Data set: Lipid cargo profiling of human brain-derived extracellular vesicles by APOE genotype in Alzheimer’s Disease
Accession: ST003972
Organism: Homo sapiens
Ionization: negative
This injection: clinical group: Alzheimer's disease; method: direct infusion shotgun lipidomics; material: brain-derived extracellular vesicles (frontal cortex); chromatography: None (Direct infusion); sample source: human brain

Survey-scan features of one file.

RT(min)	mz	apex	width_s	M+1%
0.23	654.364	4.7e4	10	-
0.23	779.545	4.6e4	5	-
0.23	763.513	3.6e4	4	-
0.23	902.608	5.9e4	41	-
0.24	902.549	7.4e4	26	-
0.24	899.533	5.9e4	7	-
0.24	776.964	5.2e4	6	-
0.24	868.536	5.2e4	4	-
0.24	992.926	5.0e4	9	-
0.24	858.625	4.1e4	6	-
0.25	812.583	7.1e4	42	-
0.25	826.491	6.9e4	40	-
0.25	655.565	6.5e4	38	-
0.25	850.647	6.0e4	15	-
0.25	925.929	5.8e4	6	-
0.25	898.547	5.7e4	7	-
0.25	622.374	5.6e4	8	-
0.25	632.205	5.3e4	16	-
0.25	789.184	5.3e4	13	-
0.25	668.381	5.2e4	15	-
0.25	645.120	4.0e4	4	-
0.25	935.672	3.9e4	6	-
0.26	825.581	7.8e4	42	-
0.26	795.520	5.7e4	7	-
0.26	715.306	4.4e4	10	-
0.27	740.013	6.5e4	10	-
0.27	551.957	6.3e4	3	-
0.27	608.368	5.9e4	26	-
0.27	631.509	5.1e4	6	-
0.27	772.515	5.0e4	6	-
0.27	697.612	4.4e4	6	-
0.27	744.331	4.2e4	8	-
0.27	670.301	3.8e4	5	-
0.28	798.554	7.5e4	40	-
0.28	581.436	4.8e4	14	-
0.28	859.525	4.7e4	4	-
0.29	865.580	7.7e4	41	-
0.29	564.586	4.6e4	6	-
0.30	842.550	6.1e4	42	-
0.30	970.944	4.6e4	7	-
